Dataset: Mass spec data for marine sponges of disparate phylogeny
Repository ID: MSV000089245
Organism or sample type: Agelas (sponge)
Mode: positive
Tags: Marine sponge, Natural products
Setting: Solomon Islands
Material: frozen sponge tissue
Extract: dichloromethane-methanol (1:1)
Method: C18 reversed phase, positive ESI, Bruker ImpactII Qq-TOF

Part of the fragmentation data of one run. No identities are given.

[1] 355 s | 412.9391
'251.847' '999' | '249.849' '477' | '253.845' '443'
'274.141' '101' | '215.103' '88' | '396.927' '80'
'245.114' '69' | '223.853' '66' | '268.874' '65'
'257.115' '64' | '395.928' '54' | '252.851' '52'
'137.082' '51' | '138.066' '51' | '397.926' '51'
'175.098' '50' | '163.098' '50' | '262.140' '48'
'122.071' '47' | '262.995' '43' | '280.874' '41'
'256.993' '39'

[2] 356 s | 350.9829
'173.937' '999' | '171.939' '963' | '251.848' '943'
'148.087' '538' | '253.845' '475' | '249.850' '459'
'303.167' '252' | '189.114' '157' | '277.188' '156'
'201.113' '151' | '231.135' '142' | '260.162' '142'
'223.853' '120' | '243.135' '85' | '143.944' '84'
'145.942' '83' | '136.087' '81' | '160.087' '77'
'218.140' '68' | '229.120' '68' | '122.072' '67'
'248.162' '65'

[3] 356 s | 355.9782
'171.939' '999' | '173.937' '833' | '251.847' '612'
'262.141' '391' | '249.849' '337' | '245.114' '201'
'253.845' '200' | '148.087' '138' | '160.086' '98'
'143.944' '87' | '145.942' '71' | '317.147' '68'
'223.853' '68' | '175.098' '65' | '200.093' '57'
'228.088' '56' | '291.168' '52' | '172.942' '52'
'98.071' '49' | '223.058' '48' | '224.057' '47'
'186.067' '46'

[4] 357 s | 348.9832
'171.939' '999' | '251.848' '966' | '173.937' '871'
'148.087' '535' | '249.850' '505' | '253.846' '364'
'303.168' '242' | '201.113' '157' | '277.188' '154'
'189.113' '149' | '260.162' '137' | '231.135' '133'
'223.853' '120' | '143.944' '85' | '243.135' '82'
'160.087' '80' | '136.087' '79' | '145.942' '78'
'218.140' '71' | '221.855' '66' | '248.162' '65'
'214.109' '54'

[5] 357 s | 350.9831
'173.937' '999' | '171.939' '998' | '251.847' '996'
'148.087' '601' | '249.849' '502' | '253.845' '492'
'303.167' '270' | '189.113' '177' | '201.113' '174'
'277.188' '166' | '260.162' '164' | '231.135' '153'
'223.853' '139' | '143.944' '103' | '160.087' '103'
'243.135' '102' | '145.942' '99' | '136.087' '91'
'218.140' '81' | '248.162' '78' | '221.855' '67'
'225.851' '66'

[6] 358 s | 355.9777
'171.939' '999' | '173.937' '826' | '251.848' '623'
'249.850' '366' | '262.141' '250' | '253.845' '205'
'245.115' '142' | '160.086' '120' | '148.087' '113'
'143.944' '83' | '217.109' '72' | '223.853' '71'
'319.163' '71' | '145.942' '64' | '175.098' '54'
'172.942' '54' | '317.147' '52' | '188.082' '51'
'276.156' '46' | '98.071' '45' | '230.102' '45'
'291.168' '41'

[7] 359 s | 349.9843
'171.939' '999' | '173.937' '994' | '251.847' '980'
'148.087' '581' | '249.850' '504' | '253.845' '480'
'303.167' '262' | '189.113' '174' | '201.113' '166'
'260.162' '161' | '277.188' '161' | '231.135' '158'
'223.853' '136' | '143.944' '104' | '243.135' '101'
'145.942' '100' | '160.087' '93' | '136.087' '93'
'248.162' '81' | '218.140' '79' | '221.855' '69'
'96.056' '64'

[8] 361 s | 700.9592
'148.087' '999' | '700.959' '710' | '698.961' '652'
'160.087' '270' | '450.119' '206' | '277.189' '184'
'260.162' '177' | '448.121' '152' | '177.114' '135'
'149.090' '120' | '248.162' '115' | '231.135' '108'
'218.140' '104' | '243.136' '98' | '84.056' '82'
'201.113' '67' | '697.965' '44' | '189.114' '41'
'449.124' '41' | '451.122' '40' | '98.072' '40'
'165.114' '38'

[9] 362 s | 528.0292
'352.895' '999' | '148.087' '858' | '354.893' '449'
'350.898' '369' | '292.875' '231' | '160.087' '190'
'260.162' '150' | '251.848' '138' | '290.877' '131'
'173.937' '130' | '277.189' '120' | '294.873' '114'
'353.899' '112' | '231.135' '108' | '171.939' '106'
'450.119' '102' | '248.161' '98' | '528.028' '96'
'201.114' '93' | '249.850' '84' | '350.983' '81'
'189.114' '78'

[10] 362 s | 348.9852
'171.939' '999' | '251.848' '970' | '173.937' '876'
'148.087' '546' | '249.850' '516' | '253.846' '362'
'303.168' '250' | '189.113' '161' | '260.162' '156'
'201.113' '155' | '231.135' '150' | '277.188' '147'
'223.853' '131' | '143.944' '107' | '243.135' '95'
'145.942' '90' | '160.087' '88' | '136.087' '88'
'248.162' '75' | '218.140' '73' | '221.855' '71'
'98.072' '63'

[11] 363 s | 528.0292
'352.896' '999' | '148.087' '869' | '354.894' '472'
'350.897' '382' | '292.875' '266' | '160.087' '190'
'251.848' '156' | '294.872' '148' | '260.162' '136'
'290.876' '120' | '173.937' '114' | '231.135' '112'
'201.114' '111' | '171.939' '105' | '450.118' '104'
'448.120' '98' | '149.089' '97' | '277.189' '88'
'189.113' '88' | '353.899' '87' | '248.162' '84'
'349.985' '81'

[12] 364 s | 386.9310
'251.848' '999' | '249.850' '575' | '241.120' '455'
'229.120' '371' | '254.997' '345' | '253.846' '344'
'121.064' '325' | '217.120' '229' | '253.998' '202'
'268.874' '168' | '258.146' '159' | '199.098' '150'
'115.064' '148' | '187.098' '124' | '146.071' '122'
'134.071' '120' | '255.996' '116' | '175.098' '112'
'266.877' '112' | '122.071' '81' | '237.869' '80'
'96.056' '71'

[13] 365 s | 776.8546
'241.120' '999' | '229.120' '856' | '199.098' '259'
'496.987' '254' | '776.854' '239' | '146.071' '209'
'258.146' '169' | '187.098' '145' | '242.122' '141'
'508.987' '141' | '134.071' '137' | '774.856' '137'
'494.989' '113' | '230.122' '111' | '498.986' '105'
'217.120' '80' | '246.146' '74' | '96.056' '57'
'506.989' '54' | '215.104' '54' | '138.066' '53'
'148.087' '52'

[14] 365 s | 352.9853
'173.937' '999' | '251.848' '710' | '253.845' '607'
'171.939' '406' | '148.087' '399' | '303.168' '179'
'277.188' '116' | '189.113' '110' | '201.113' '108'
'260.162' '107' | '231.135' '102' | '223.853' '97'
'145.942' '91' | '225.851' '78' | '174.940' '69'
'243.135' '64' | '160.087' '63' | '136.087' '62'
'252.851' '59' | '249.850' '55' | '149.090' '53'
'218.140' '51'

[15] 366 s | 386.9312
'251.847' '999' | '249.850' '565' | '241.119' '453'
'254.997' '379' | '229.120' '371' | '253.846' '334'
'121.063' '323' | '217.119' '247' | '253.998' '209'
'258.146' '177' | '268.874' '174' | '115.063' '161'
'199.098' '149' | '255.996' '122' | '134.071' '121'
'266.876' '115' | '146.071' '114' | '175.098' '111'
'187.098' '110' | '237.868' '77' | '248.997' '76'
'122.071' '67'

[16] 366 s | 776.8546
'241.119' '999' | '229.119' '892' | '199.098' '261'
'496.986' '248' | '146.071' '214' | '776.853' '212'
'258.145' '186' | '134.071' '140' | '187.098' '139'
'242.122' '137' | '508.986' '128' | '774.855' '120'
'230.122' '116' | '494.989' '100' | '498.985' '95'
'246.146' '78' | '217.120' '71' | '96.056' '60'
'506.988' '55' | '224.093' '50' | '215.104' '50'
'510.985' '50'

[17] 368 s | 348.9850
'171.939' '999' | '251.847' '972' | '173.937' '865'
'148.087' '547' | '249.849' '516' | '253.845' '361'
'303.167' '250' | '189.113' '162' | '201.113' '159'
'260.162' '158' | '277.188' '151' | '231.135' '143'
'223.853' '129' | '143.944' '104' | '243.135' '96'
'136.087' '87' | '145.942' '87' | '160.087' '84'
'248.162' '77' | '218.140' '75' | '221.855' '73'
'98.072' '63'

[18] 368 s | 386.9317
'251.847' '999' | '249.849' '570' | '241.119' '459'
'229.119' '383' | '254.996' '358' | '253.845' '338'
'121.063' '321' | '217.119' '234' | '253.997' '211'
'268.874' '172' | '258.146' '166' | '115.063' '157'
'199.097' '140' | '255.996' '130' | '134.071' '120'
'187.098' '119' | '266.876' '112' | '175.098' '110'
'146.071' '105' | '237.868' '79' | '248.996' '74'
'223.853' '67'

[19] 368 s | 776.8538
'241.119' '999' | '229.119' '902' | '199.098' '269'
'496.986' '255' | '776.853' '225' | '146.071' '205'
'258.146' '174' | '187.098' '158' | '242.122' '144'
'508.986' '140' | '134.071' '134' | '230.122' '122'
'774.854' '121' | '494.989' '100' | '498.984' '97'
'217.119' '80' | '246.146' '74' | '506.989' '58'
'215.103' '58' | '96.056' '56' | '224.093' '53'
'510.985' '45'

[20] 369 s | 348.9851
'171.939' '999' | '251.848' '963' | '173.937' '878'
'148.087' '552' | '249.850' '505' | '253.846' '364'
'303.168' '248' | '189.114' '164' | '201.114' '160'
'260.162' '155' | '277.188' '154' | '231.135' '149'
'223.853' '133' | '143.944' '103' | '243.136' '95'
'160.087' '91' | '136.087' '89' | '145.942' '85'
'218.140' '77' | '248.162' '76' | '221.855' '70'
'98.072' '61'

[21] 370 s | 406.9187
'251.848' '999' | '253.846' '604' | '156.077' '436'
'139.050' '428' | '249.850' '364' | '138.067' '168'
'229.120' '123' | '268.875' '105' | '136.051' '94'
'223.853' '92' | '332.888' '86' | '158.092' '82'
'374.891' '77' | '241.119' '75' | '215.102' '71'
'96.045' '68' | '179.057' '66' | '227.104' '62'
'252.851' '58' | '225.851' '58' | '153.076' '56'
'121.064' '54'

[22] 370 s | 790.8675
'790.868' '999' | '788.871' '554' | '387.039' '383'
'385.041' '341' | '441.079' '280' | '137.082' '278'
'443.078' '274' | '386.047' '218' | '444.083' '203'
'388.045' '201' | '442.085' '184' | '369.022' '152'
'491.960' '147' | '371.020' '122' | '386.927' '112'
'122.071' '108' | '361.153' '106' | '161.082' '102'
'523.002' '92' | '411.043' '92' | '138.066' '91'
'413.041' '80'

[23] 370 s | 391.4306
'251.848' '999' | '253.846' '680' | '241.120' '423'
'229.120' '360' | '121.063' '295' | '254.997' '288'
'255.996' '229' | '217.120' '211' | '249.850' '177'
'268.874' '171' | '115.063' '160' | '258.146' '153'
'199.098' '133' | '270.872' '110' | '134.071' '109'
'187.098' '108' | '175.098' '107' | '146.071' '104'
'122.071' '101' | '237.868' '80' | '223.853' '73'
'242.123' '72'

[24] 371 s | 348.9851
'171.939' '999' | '251.847' '959' | '173.937' '863'
'148.087' '544' | '249.850' '505' | '253.846' '364'
'303.167' '248' | '189.113' '162' | '201.113' '157'
'260.162' '155' | '277.188' '154' | '231.135' '147'
'223.853' '131' | '143.944' '104' | '243.135' '99'
'145.942' '90' | '160.087' '90' | '136.087' '87'
'248.162' '76' | '218.140' '73' | '221.855' '70'
'98.072' '61'

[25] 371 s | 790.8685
'790.869' '999' | '788.871' '601' | '385.040' '348'
'137.082' '345' | '443.077' '339' | '387.039' '328'
'441.078' '310' | '386.047' '254' | '388.045' '234'
'444.083' '222' | '442.085' '222' | '371.020' '148'
'491.961' '147' | '217.119' '133' | '369.021' '122'
'161.082' '117' | '361.151' '114' | '241.120' '112'
'386.927' '99' | '403.953' '89' | '425.059' '89'
'523.001' '86'

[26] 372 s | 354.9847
'173.937' '999' | '253.845' '848' | '148.087' '245'
'171.939' '240' | '174.940' '207' | '251.848' '193'
'254.849' '190' | '225.851' '120' | '249.850' '115'
'145.942' '112' | '149.090' '107' | '226.064' '107'
'304.169' '70' | '303.167' '64' | '160.087' '58'
'201.114' '57' | '189.114' '55' | '243.135' '52'
'260.162' '51' | '278.191' '47' | '277.188' '46'
'231.135' '45'

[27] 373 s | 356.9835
'173.937' '999' | '171.939' '947' | '251.848' '740'
'249.850' '375' | '253.846' '346' | '148.087' '189'
'162.102' '169' | '160.087' '135' | '243.135' '106'
'223.853' '93' | '143.945' '93' | '203.129' '78'
'317.184' '78' | '145.943' '74' | '291.205' '61'
'262.141' '59' | '274.178' '59' | '215.129' '58'
'174.941' '57' | '232.155' '56' | '172.942' '53'
'245.115' '51'

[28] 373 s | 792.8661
'792.867' '999' | '790.869' '965' | '217.119' '886'
'241.119' '683' | '234.146' '357' | '229.119' '339'
'387.040' '333' | '137.082' '326' | '443.077' '266'
'385.041' '234' | '388.045' '214' | '444.082' '200'
'258.146' '184' | '175.098' '179' | '441.078' '176'
'122.071' '175' | '789.872' '164' | '386.047' '159'
'273.157' '155' | '371.020' '138' | '199.098' '131'
'442.084' '131'

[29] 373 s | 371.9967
'171.939' '999' | '173.937' '980' | '251.848' '906'
'243.135' '486' | '249.850' '458' | '253.846' '432'
'160.087' '283' | '148.087' '201' | '272.162' '176'
'260.162' '127' | '201.113' '126' | '356.983' '124'
'355.984' '119' | '315.168' '115' | '255.135' '85'
'223.853' '85' | '213.113' '79' | '243.099' '71'
'289.189' '71' | '145.943' '70' | '244.138' '67'
'143.944' '64'

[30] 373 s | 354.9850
'173.937' '999' | '253.846' '605' | '171.939' '585'
'251.848' '356' | '249.850' '229' | '148.087' '180'
'254.849' '132' | '174.941' '130' | '145.942' '106'
'162.102' '105' | '225.851' '75' | '243.135' '71'
'160.087' '69' | '203.129' '62' | '226.065' '60'
'304.170' '55' | '317.183' '55' | '149.090' '54'
'143.945' '51' | '201.114' '50' | '189.113' '48'
'278.191' '44'
